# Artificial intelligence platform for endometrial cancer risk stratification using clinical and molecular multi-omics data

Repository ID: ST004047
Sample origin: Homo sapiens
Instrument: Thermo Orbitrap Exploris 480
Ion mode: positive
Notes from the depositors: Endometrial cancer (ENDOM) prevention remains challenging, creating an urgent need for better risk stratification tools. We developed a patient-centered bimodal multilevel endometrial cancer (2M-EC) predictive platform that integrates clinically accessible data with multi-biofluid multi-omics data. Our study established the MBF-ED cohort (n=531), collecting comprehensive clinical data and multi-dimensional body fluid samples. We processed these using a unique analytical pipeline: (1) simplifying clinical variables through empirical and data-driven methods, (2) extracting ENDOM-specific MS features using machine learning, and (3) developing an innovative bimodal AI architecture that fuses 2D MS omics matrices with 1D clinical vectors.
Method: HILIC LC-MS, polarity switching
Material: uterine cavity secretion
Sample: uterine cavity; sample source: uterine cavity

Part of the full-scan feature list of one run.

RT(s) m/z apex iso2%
190 671.402 5.2e5 -
190 102.055 4.7e5 -
190 647.403 2.5e6 -
190 781.555 6.4e5 -
190 636.422 6.3e5 -
190 685.359 5.8e5 -
190 850.519 4.1e5 -
190 658.407 4.0e5 -
191 868.529 7.4e5 -
191 510.452 6.7e5 -
191 659.343 6.6e5 -
191 509.813 3.8e5 -
192 159.028 2.9e6 -
192 467.301 2.4e6 -
192 572.334 1.5e6 -
192 206.118 1.5e6 -
192 667.116 1.0e6 -
192 162.066 6.7e5 -
192 145.032 6.5e5 -
192 652.412 5.7e5 -
192 550.350 5.6e5 -
192 125.071 5.4e5 -
192 118.032 5.2e5 -
192 607.372 4.5e5 -
192 768.590 4.2e5 -
192 175.002 1.1e6 -
192 110.071 9.5e5 -
192 291.049 8.7e5 -
192 264.039 6.0e5 -
192 443.324 5.1e5 -
192 114.893 5.1e5 -
192 283.175 5.1e5 -
192 173.071 4.1e5 -
192 439.287 3.9e5 -
193 621.388 2.6e6 -
193 112.051 2.5e6 -
193 226.083 2.0e6 -
193 190.050 1.7e6 -
193 162.058 1.5e6 -
193 248.065 1.2e6 -
193 468.325 7.8e5 -
193 339.171 7.8e5 -
193 643.370 7.2e5 -
193 624.387 6.9e5 -
193 495.389 6.1e5 -
193 177.066 6.1e5 -
193 209.059 5.2e5 -
193 429.318 4.9e5 -
193 319.284 4.6e5 -
193 518.300 4.5e5 -
193 529.382 4.0e5 -
194 240.233 2.3e6 -
194 399.330 1.9e6 -
194 343.295 1.5e6 -
194 860.538 1.2e6 -
194 97.040 1.1e6 -
194 458.788 8.4e5 -
194 554.288 7.8e5 -
194 751.481 6.7e5 -
194 80.948 6.6e5 -
194 127.073 3.9e5 -
194 834.579 2.0e6 -
194 818.584 1.6e6 -
194 456.405 1.2e6 -
194 476.373 1.2e6 -
194 208.039 7.4e5 -
194 174.185 6.9e5 -
194 558.319 6.0e5 -
194 413.268 5.1e5 -
194 300.163 5.0e5 -
194 894.544 4.9e5 -
195 394.295 3.3e6 -
195 454.389 3.1e6 -
195 472.342 2.2e6 -
195 315.134 6.2e5 -
195 767.455 5.6e5 -
195 367.208 4.5e5 -
195 820.524 4.4e5 -
195 480.404 4.0e5 -
196 530.288 3.0e6 -
196 389.269 1.4e6 -
196 874.581 1.3e6 -
196 552.270 1.1e6 -
196 681.792 9.4e5 -
196 474.358 8.5e5 -
196 100.039 5.4e5 -
196 397.314 5.2e5 -
196 568.243 4.2e5 -
196 452.374 3.7e6 -
196 451.361 2.1e6 -
196 81.045 1.5e6 -
196 557.445 1.4e6 -
196 872.565 1.4e6 -
196 584.473 1.3e6 -
196 86.060 1.2e6 -
196 716.552 1.1e6 -
196 113.046 8.6e5 -
196 696.801 8.3e5 -
196 407.337 7.4e5 -
196 620.392 7.1e5 -
196 128.143 6.9e5 -
196 795.507 6.3e5 -
196 904.562 6.2e5 -
196 616.177 5.1e5 -
196 85.084 4.6e5 -
196 909.655 4.2e5 -
196 623.504 4.2e5 -
196 491.792 4.0e5 -
196 541.450 3.9e5 -
196 871.551 3.8e5 -
197 450.358 4.2e6 -
197 628.500 1.2e6 -
197 367.284 1.2e6 -
197 672.526 1.2e6 -
197 960.595 9.6e5 -
197 440.373 8.0e5 -
197 496.420 7.7e5 -
197 865.627 5.8e5 -
197 896.560 4.5e5 -
198 489.315 3.3e6 -
198 163.050 8.2e5 -
198 508.303 6.3e5 -
198 811.481 6.2e5 -
198 369.299 5.2e5 -
198 441.329 4.8e5 -
198 75.100 4.1e5 -
198 145.076 3.8e5 -
198 176.038 2.5e6 -
198 729.590 2.4e6 -
198 388.226 2.0e6 -
198 846.549 1.8e6 -
198 420.311 1.2e6 -
198 878.604 1.2e6 -
198 227.008 1.0e6 -
198 392.280 9.0e5 -
198 242.982 8.7e5 -
198 122.081 6.9e5 -
198 696.467 5.3e5 -
198 218.093 4.8e5 -
198 697.135 4.5e5 -
198 410.208 4.4e5 -
198 768.550 3.8e5 -
199 414.358 3.1e6 -
199 446.326 1.5e6 -
199 486.296 8.8e5 -
199 483.312 8.5e5 -
199 480.801 8.4e5 -
199 573.374 5.4e5 -
199 137.071 4.8e5 -
199 664.457 4.0e5 -
199 869.532 3.9e5 -
200 412.342 1.1e6 -
200 862.609 1.0e6 -
200 594.377 8.1e5 -
200 723.541 3.9e6 -
200 422.326 3.4e6 -
200 739.515 1.9e6 -
200 741.530 1.3e6 -
200 328.212 1.1e6 -
200 82.053 7.1e5 -
200 109.076 6.9e5 -
200 287.078 6.6e5 -
200 310.201 5.9e5 -
200 77.951 5.6e5 -
200 604.530 4.4e5 -
200 531.326 4.2e5 -
201 341.269 2.0e6 -
201 502.814 8.3e5 -
201 513.805 6.0e5 -
201 141.066 5.1e5 -
202 293.075 1.1e6 -
202 316.042 8.0e5 -
202 711.478 7.4e5 -
202 452.314 4.6e5 -
202 675.543 4.9e6 -
202 834.578 4.5e6 16
202 511.328 4.4e6 -
202 271.093 2.5e6 -
202 159.076 2.2e6 -
202 386.327 2.1e6 -
202 813.682 1.7e6 -
202 809.653 1.6e6 -
202 334.132 1.0e6 -
202 139.050 9.2e5 -
202 590.454 8.5e5 -
202 505.327 8.4e5 -
202 564.438 6.7e5 -
202 833.650 6.6e5 -
202 906.636 5.6e5 -
202 713.498 5.5e5 -
202 865.629 5.1e5 -
202 912.597 4.9e5 -
202 807.634 4.4e5 -
203 811.668 3.5e6 -
203 673.528 2.4e6 -
203 460.280 1.3e6 -
203 128.071 9.3e5 -
203 1004.621 8.7e5 -
203 886.582 6.0e5 -
203 849.628 5.7e5 -
